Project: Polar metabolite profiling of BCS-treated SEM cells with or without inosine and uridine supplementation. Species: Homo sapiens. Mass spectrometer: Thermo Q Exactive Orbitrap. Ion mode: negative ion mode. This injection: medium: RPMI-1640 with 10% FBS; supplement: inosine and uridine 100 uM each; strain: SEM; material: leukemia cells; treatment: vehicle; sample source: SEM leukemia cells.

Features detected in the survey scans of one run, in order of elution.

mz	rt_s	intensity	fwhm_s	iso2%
838.565	113	4.2e5	13	-
818.558	114	9.4e5	10	-
861.555	115	8.0e5	24	-
269.248	115	7.9e5	13	-
793.548	115	6.7e5	8	-
378.806	115	6.4e5	9	-
872.605	115	3.7e5	8	-
269.212	115	2.7e5	11	-
786.533	116	7.2e5	31	-
751.553	116	5.9e5	9	-
241.218	116	5.8e5	26	-
323.169	116	5.1e5	21	-
348.037	116	4.1e5	16	-
366.982	117	8.5e5	17	-
255.590	117	7.5e5	17	-
836.549	117	7.4e5	30	-
423.052	117	6.9e5	11	-
379.054	117	6.3e5	13	-
106.996	117	4.5e5	10	-
699.499	117	2.8e5	10	-
378.974	118	1.4e6	21	-
766.545	118	1.3e6	32	-
848.607	118	1.2e6	48	-
863.569	118	1.2e6	14	-
185.970	118	1.1e6	20	-
350.014	118	1.1e6	22	-
763.208	118	1.0e6	15	-
764.528	118	8.5e5	14	-
327.180	118	8.3e5	20	-
834.532	118	7.9e5	25	-
135.987	118	7.8e5	16	-
281.249	118	7.8e5	31	-
870.591	118	7.5e5	31	-
528.272	118	7.4e5	23	-
227.017	118	7.2e5	25	-
868.576	118	6.8e5	28	-
353.975	118	6.8e5	25	-
810.532	118	6.5e5	18	-
862.560	118	6.1e5	11	-
397.227	118	6.1e5	20	-
844.575	118	4.9e5	28	-
295.138	118	4.5e5	10	-
81.046	118	4.0e5	109	-
269.131	118	3.3e5	14	-
792.543	120	1.3e6	49	-
94.753	120	1.1e6	26	-
689.155	120	1.1e6	17	-
742.542	120	1.1e6	28	-
747.520	120	1.0e6	11	-
497.167	120	1.0e6	20	-
94.226	120	1.0e6	10	-
309.174	120	1.0e6	20	-
94.113	120	1.0e6	20	-
378.813	120	1.0e6	6	-
334.001	120	8.8e5	17	-
423.232	120	8.3e5	15	-
760.518	120	8.0e5	24	-
744.557	120	7.8e5	17	-
183.012	120	7.3e5	21	-
379.207	120	7.1e5	11	-
229.987	120	7.0e5	22	-
422.949	120	6.7e5	26	-
812.549	120	6.0e5	14	-
842.559	120	5.2e5	18	-
321.002	120	4.7e5	16	-
154.964	120	4.6e5	15	-
154.982	120	3.7e5	9	-
94.335	120	3.0e5	20	-
422.767	121	1.1e6	6	-
456.964	121	1.1e6	15	-
179.018	121	9.6e5	17	-
336.013	121	9.2e5	15	-
860.614	121	8.6e5	14	-
150.016	121	6.5e5	17	-
288.016	121	5.8e5	9	-
94.995	121	5.6e5	16	-
225.011	121	5.3e5	23	-
242.020	121	5.0e5	14	-
168.967	122	1.5e6	24	-
257.989	122	1.3e6	18	-
105.752	122	1.3e6	24	-
226.007	122	1.1e6	23	-
290.990	122	1.1e6	14	-
337.013	122	9.8e5	16	-
249.580	122	7.9e5	20	-
309.153	122	7.7e5	24	-
262.096	122	7.2e5	11	-
790.552	122	6.5e5	22	-
107.992	122	4.8e5	13	-
834.986	122	4.7e5	16	-
318.998	123	1.4e6	24	-
722.163	123	1.3e6	20	-
124.000	123	1.3e6	24	-
382.998	123	1.1e6	9	-
455.972	123	1.1e6	24	-
353.200	123	1.1e6	6	-
847.596	123	9.6e5	53	-
122.992	123	9.4e5	10	-
750.549	123	9.3e5	41	-
547.962	123	8.2e5	10	-
423.224	123	8.1e5	15	-
363.978	123	6.2e5	18	-
852.003	123	5.5e5	21	-
230.995	123	4.7e5	21	-
153.990	123	4.6e5	26	-
94.336	123	4.1e5	22	-
240.065	123	4.0e5	14	-
184.002	123	3.7e5	8	-
164.019	123	3.6e5	23	-
94.995	123	2.4e5	15	-
152.986	124	1.5e6	25	-
234.065	124	1.3e6	11	-
763.565	124	1.1e6	26	-
289.024	124	1.0e6	10	-
274.003	124	8.4e5	24	-
379.201	124	7.2e5	15	-
416.947	124	5.4e5	17	-
378.808	124	4.9e5	6	-
316.011	124	4.4e5	21	-
199.983	124	3.6e5	24	-
673.369	124	3.5e5	11	-
210.042	125	9.3e5	25	-
251.096	125	8.9e5	23	-
878.977	125	8.1e5	22	-
506.978	125	7.7e5	24	-
378.816	125	5.9e5	10	-
722.516	125	5.8e5	32	-
106.996	125	5.5e5	10	-
295.137	125	5.4e5	7	-
182.029	125	4.6e5	13	-
171.140	126	1.3e6	14	-
154.016	126	6.3e5	9	-
277.991	126	5.5e5	18	-
682.014	128	9.3e5	14	-
498.289	128	6.1e5	13	-
833.989	128	6.0e5	14	-
549.959	128	4.7e5	10	-
279.160	128	4.6e5	26	-
147.031	128	4.3e5	51	-
289.102	128	3.5e5	10	-
192.050	129	1.3e6	16	-
205.160	129	8.1e5	23	-
122.992	129	6.8e5	10	-
871.595	129	4.8e5	26	-
375.249	129	4.8e5	26	-
95.980	129	3.0e5	21	-
143.109	130	1.1e6	15	-
333.091	130	1.0e6	11	-
153.993	130	8.2e5	17	-
767.547	130	7.1e5	36	-
154.998	130	7.0e5	9	-
212.076	131	1.1e6	29	-
236.039	131	3.1e5	10	-
156.997	131	2.9e5	5	-
410.054	132	7.3e5	11	-
221.082	132	5.1e5	16	-
129.021	132	3.9e5	8	-
254.698	132	3.4e5	15	-
654.304	132	2.6e5	28	-
124.995	132	1.9e5	8	-
383.034	133	4.5e5	10	-
213.042	133	4.0e5	17	-
129.094	135	9.4e5	10	-
793.548	135	4.1e5	22	-
385.032	135	3.6e5	7	-
764.568	135	2.8e5	13	-
819.562	135	2.6e5	43	-
191.021	135	2.5e5	35	-
171.104	136	9.2e5	11	-
341.282	136	6.6e5	13	-
751.553	136	5.4e5	18	-
106.997	136	3.7e5	9	-
226.030	136	3.7e5	24	-
241.085	136	3.2e5	8	-
214.146	137	1.2e6	6	-
165.042	137	5.2e5	10	-
383.008	137	4.9e5	28	-
173.119	137	4.6e5	13	-
241.145	137	4.1e5	16	-
423.230	137	3.6e5	16	-
256.156	137	3.3e5	11	-
269.131	137	2.7e5	17	-
102.056	137	2.1e5	18	-
226.182	138	4.5e5	10	-
243.160	138	3.9e5	6	-
183.104	138	2.6e5	7	-
294.179	138	1.9e5	9	-
227.998	138	1.9e5	9	-
115.078	139	8.5e5	12	-
153.993	139	4.6e5	30	-
258.171	139	4.3e5	15	-
121.078	139	2.7e5	7	-
379.053	139	2.2e5	12	-
87.009	139	2.2e5	29	-
219.176	139	1.6e5	10	-
96.970	140	2.4e5	8	-
166.016	140	2.2e5	16	-
306.968	141	3.8e5	17	-
149.037	141	2.3e5	20	-
845.578	141	1.8e5	10	-
75.009	141	1.7e5	6	-
207.013	143	1.5e6	15	-
129.057	143	9.4e5	16	-
200.003	143	2.0e5	10	-
236.003	144	1.4e6	12	-
277.029	144	5.6e5	13	-
201.974	144	4.0e5	9	-
121.042	144	4.0e5	15	-
745.560	144	2.9e5	8	-
309.985	144	2.8e5	18	-
422.941	144	2.7e5	8	-
200.130	144	2.5e5	20	-
177.032	144	1.9e5	18	-
787.537	144	1.6e5	8	-
134.049	144	1.4e5	27	-
135.031	145	1.2e6	16	-
161.037	145	1.2e6	10	-
199.976	145	9.6e5	10	-
192.013	145	6.9e5	12	-
661.057	145	6.5e5	13	-
623.981	145	3.6e5	13	-
126.997	145	3.6e5	9	-
279.992	145	3.5e5	13	-
237.052	145	2.7e5	14	-
743.545	145	2.6e5	10	-
379.046	145	2.6e5	17	-
153.024	145	2.1e5	10	-
775.552	145	1.9e5	9	-
765.532	145	1.9e5	7	-
861.618	145	1.9e5	24	-
153.032	145	1.6e5	12	-
143.981	145	1.5e5	6	-
71.890	145	1.5e5	7	-
309.174	146	1.2e6	5	-
353.200	146	9.8e5	5	-
318.050	146	8.6e5	13	-
397.227	146	8.1e5	6	-
125.989	146	8.1e5	12	-
763.208	146	7.7e5	5	-
313.174	146	7.4e5	5	-
888.572	146	5.3e5	10	-
438.991	146	5.2e5	26	-
141.984	146	4.1e5	8	-
127.986	146	4.1e5	9	-
812.548	146	3.2e5	25	-
884.541	146	3.2e5	16	-
835.536	146	3.1e5	7	-
838.566	146	3.0e5	23	-
631.017	146	2.8e5	9	-
79.957	146	2.7e5	8	-
649.986	146	2.6e5	21	-
337.185	146	2.1e5	8	-
112.989	146	2.0e5	16	-
197.013	146	1.5e5	8	-
528.272	147	2.8e5	9	-
206.005	147	2.5e5	14	-
211.098	147	2.4e5	25	-
178.998	147	2.0e5	7	-
625.978	147	1.9e5	6	-
285.219	147	1.8e5	17	-
94.336	147	1.8e5	13	-
127.005	147	1.8e5	12	-
195.013	147	1.6e5	9	-
391.024	147	1.6e5	10	-
723.156	147	1.6e5	9	-
86.025	147	1.4e5	8	-
197.083	147	1.3e5	8	-
94.226	148	4.3e5	17	-
199.026	148	3.4e5	15	-
108.004	148	2.8e5	17	-
842.561	148	2.7e5	31	-
192.068	148	2.6e5	13	-
156.002	148	2.3e5	12	-
871.594	148	2.0e5	25	-
154.997	148	1.9e5	12	-
197.980	148	1.8e5	12	-
164.019	148	1.7e5	14	-
378.815	149	3.5e5	17	-
199.008	149	3.0e5	9	-
154.005	149	2.5e5	21	-
165.068	149	2.4e5	22	-
138.003	149	1.8e5	30	-
171.068	149	1.6e5	33	-
213.965	151	7.6e5	10	-
185.083	151	2.9e5	15	-
221.083	151	2.5e5	22	-
738.175	151	1.7e5	15	-
94.994	151	1.6e5	10	-
289.980	151	1.6e5	10	-
129.021	152	5.1e5	40	-
137.026	152	4.3e5	12	-
423.225	152	3.0e5	9	-
381.981	152	3.0e5	14	-
872.605	152	2.3e5	40	-
148.998	152	1.7e5	8	-
410.962	152	1.6e5	8	-
395.000	152	1.5e5	14	-
96.009	152	1.3e5	23	-
426.952	152	1.3e5	12	-
96.970	153	3.2e5	31	-
169.009	153	2.6e5	33	-
223.986	153	1.8e5	23	-
159.104	153	1.6e5	20	-
648.983	154	7.6e5	22	-
109.042	154	4.7e5	7	-
154.964	154	4.0e5	7	-
83.025	154	2.7e5	8	-
242.071	154	2.2e5	9	-
151.041	154	2.1e5	14	-
894.590	154	2.0e5	15	-
88.004	154	1.9e5	21	-
182.988	154	1.9e5	9	-
498.289	154	1.9e5	14	-
868.987	154	1.8e5	22	-
549.958	154	1.7e5	12	-
230.995	154	1.6e5	13	-
112.989	154	1.6e5	9	-
153.947	154	1.0e5	7	-
186.114	155	7.5e5	22	-
410.054	155	1.9e5	12	-
213.042	155	1.7e5	18	-
148.992	155	1.4e5	13	-
291.031	156	9.6e5	12	-
365.069	156	4.4e5	16	-
293.028	156	4.1e5	8	-
190.055	156	3.9e5	17	-
161.010	156	1.8e5	18	-
615.026	156	1.7e5	20	-
157.052	156	1.5e5	17	-
88.988	156	1.4e5	23	-
93.035	156	1.4e5	20	-
253.217	156	1.1e5	7	-
85.004	158	3.2e5	46	-
365.993	158	2.6e5	7	-
869.579	158	2.3e5	12	-
101.025	158	2.1e5	23	-
71.890	158	2.0e5	13	-
75.009	158	2.0e5	29	-
734.009	158	2.0e5	10	-
367.064	158	1.9e5	12	-
269.212	158	1.8e5	13	-
845.579	158	1.5e5	16	-
289.102	158	1.4e5	18	-
96.960	158	1.1e5	10	-
112.005	158	9.9e4	16	-
172.992	159	2.2e5	8	-
98.967	159	1.6e5	24	-
229.036	159	1.4e5	15	-
213.079	159	1.4e5	15	-
723.519	159	1.2e5	14	-
187.099	159	1.1e5	14	-
673.368	159	8.8e4	8	-
80.965	160	1.4e6	46	-
170.002	160	4.2e5	14	-
795.561	160	8.7e4	6	-
397.948	161	3.4e5	18	-
158.128	161	1.2e5	15	-
199.135	161	1.0e5	8	-
129.032	161	9.6e4	17	-
135.946	161	9.1e4	12	-
121.031	162	1.3e6	17	-
143.073	162	1.7e5	36	-
163.078	162	1.2e5	9	-
114.021	162	1.0e5	8	-
192.068	162	9.2e4	8	-
832.575	162	7.6e4	8	-
222.982	163	1.5e6	30	-
181.993	163	3.2e5	12	-
413.942	163	1.7e5	15	-
653.982	163	1.6e5	12	-
102.056	163	1.1e5	12	-
229.164	163	9.9e4	10	-
91.022	164	4.9e5	13	-
806.596	164	1.6e5	20	-
820.971	164	1.4e5	8	-
161.990	166	3.4e5	24	-
106.042	166	1.2e5	7	-
446.971	167	5.8e5	18	-
122.008	167	2.4e5	33	-
201.982	167	1.2e5	9	-
353.049	168	5.2e5	15	-
212.974	168	1.0e5	9	-
248.973	168	8.7e4	5	-
150.003	169	4.2e5	35	-
150.991	169	3.2e5	31	-
179.992	169	1.2e5	15	-
297.244	169	9.0e4	9	-
260.923	170	2.6e5	15	-
106.997	170	2.4e5	14	-
83.014	171	7.9e5	9	-
426.913	171	6.7e5	8	-
147.021	171	4.6e5	33	-
144.031	171	2.5e5	12	-
179.057	171	2.2e5	40	-
216.934	171	2.0e5	8	-
874.622	171	1.1e5	13	-
139.991	173	5.3e5	7	-
94.996	173	3.7e5	6	-
192.018	173	3.3e5	6	-
854.887	174	1.2e6	10	37
